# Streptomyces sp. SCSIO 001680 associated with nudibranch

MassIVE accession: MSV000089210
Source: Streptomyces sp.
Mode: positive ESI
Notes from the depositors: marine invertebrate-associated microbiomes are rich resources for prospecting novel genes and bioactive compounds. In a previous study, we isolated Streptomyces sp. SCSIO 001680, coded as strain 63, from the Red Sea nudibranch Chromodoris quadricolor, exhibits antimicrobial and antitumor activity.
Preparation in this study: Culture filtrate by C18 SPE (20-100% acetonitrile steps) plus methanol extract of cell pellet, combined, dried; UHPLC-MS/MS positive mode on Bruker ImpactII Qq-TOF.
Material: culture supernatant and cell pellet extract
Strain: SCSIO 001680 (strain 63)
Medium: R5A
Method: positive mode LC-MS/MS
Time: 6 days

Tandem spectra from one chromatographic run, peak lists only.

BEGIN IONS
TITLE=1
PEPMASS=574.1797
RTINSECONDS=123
203.094 16
232.096 100
365.120 53
574.180 3
END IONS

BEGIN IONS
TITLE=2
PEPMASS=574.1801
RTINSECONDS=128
203.094 18
232.096 100
365.120 51
574.178 3
END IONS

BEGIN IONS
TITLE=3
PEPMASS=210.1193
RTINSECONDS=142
70.165 4
88.164 5
100.157 11
123.081 11
210.119 100
END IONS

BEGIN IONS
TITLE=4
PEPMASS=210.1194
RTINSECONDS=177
70.166 5
123.080 12
154.130 2
210.119 100
END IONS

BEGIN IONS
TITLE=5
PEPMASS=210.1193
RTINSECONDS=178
70.166 5
88.164 5
123.080 11
210.119 100
END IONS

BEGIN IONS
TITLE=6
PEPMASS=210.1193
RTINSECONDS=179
70.166 4
88.163 4
100.156 7
123.080 10
210.119 100
END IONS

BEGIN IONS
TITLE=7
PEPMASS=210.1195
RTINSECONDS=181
70.166 5
88.163 6
123.080 12
154.130 2
210.119 100
END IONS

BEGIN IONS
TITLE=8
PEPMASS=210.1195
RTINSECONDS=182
70.165 5
123.080 10
210.119 100
END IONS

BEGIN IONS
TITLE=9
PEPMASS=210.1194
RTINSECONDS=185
70.166 4
123.081 10
210.119 100
END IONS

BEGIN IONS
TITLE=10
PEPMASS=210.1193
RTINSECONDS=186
70.166 4
88.164 6
123.081 11
210.119 100
END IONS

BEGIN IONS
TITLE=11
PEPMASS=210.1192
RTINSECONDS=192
70.166 5
123.081 11
210.119 100
END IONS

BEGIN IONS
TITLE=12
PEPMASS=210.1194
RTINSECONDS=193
70.166 7
88.164 5
123.081 12
210.119 100
END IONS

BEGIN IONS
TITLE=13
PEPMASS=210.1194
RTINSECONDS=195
88.164 4
123.079 10
210.119 100
END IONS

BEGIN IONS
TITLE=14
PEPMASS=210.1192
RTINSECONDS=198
70.165 5
88.164 6
123.080 11
210.119 100
END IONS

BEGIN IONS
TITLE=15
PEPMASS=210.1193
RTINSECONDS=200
70.166 7
88.164 4
123.080 11
210.119 100
END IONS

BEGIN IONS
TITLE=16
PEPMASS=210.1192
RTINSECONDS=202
70.165 5
88.163 4
123.080 11
210.119 100
END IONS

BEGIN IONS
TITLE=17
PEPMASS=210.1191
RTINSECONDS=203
70.166 8
123.081 10
166.107 4
210.119 100
END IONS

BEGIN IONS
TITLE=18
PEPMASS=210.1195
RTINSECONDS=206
70.166 8
88.164 5
123.081 12
154.131 3
210.119 100
END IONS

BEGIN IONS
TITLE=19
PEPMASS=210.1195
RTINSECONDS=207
70.166 5
123.080 12
210.119 100
END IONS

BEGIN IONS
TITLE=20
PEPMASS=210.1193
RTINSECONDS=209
70.166 5
123.080 10
210.119 100
END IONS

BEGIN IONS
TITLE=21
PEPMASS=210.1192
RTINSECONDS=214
70.165 8
88.163 6
100.156 6
123.081 13
166.106 3
210.119 100
END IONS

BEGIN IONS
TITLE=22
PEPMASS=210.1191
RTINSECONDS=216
70.166 8
88.163 6
123.080 10
154.131 4
210.119 100
END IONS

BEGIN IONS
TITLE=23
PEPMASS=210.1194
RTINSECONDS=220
70.166 10
123.080 10
151.133 5
210.119 100
END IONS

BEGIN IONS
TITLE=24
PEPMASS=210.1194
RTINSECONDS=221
70.166 12
88.163 5
100.157 8
123.080 8
210.119 100
END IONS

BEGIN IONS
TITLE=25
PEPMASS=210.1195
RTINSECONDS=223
70.165 11
88.163 5
123.080 9
154.130 4
210.119 100
END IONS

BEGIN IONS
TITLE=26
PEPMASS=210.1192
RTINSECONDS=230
70.165 14
123.080 9
154.130 4
210.118 100
END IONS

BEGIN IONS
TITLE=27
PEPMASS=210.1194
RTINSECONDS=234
70.166 17
100.156 7
123.080 9
154.130 5
210.120 100
END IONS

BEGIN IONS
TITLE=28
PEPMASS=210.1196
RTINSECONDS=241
70.166 18
98.141 9
123.080 8
154.130 10
210.119 100
END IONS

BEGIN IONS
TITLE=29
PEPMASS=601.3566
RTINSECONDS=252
112.113 4
165.155 11
183.160 17
201.166 80
601.355 100
END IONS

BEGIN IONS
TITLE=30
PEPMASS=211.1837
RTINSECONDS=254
70.165 24
98.142 14
114.166 5
154.130 16
211.183 100
END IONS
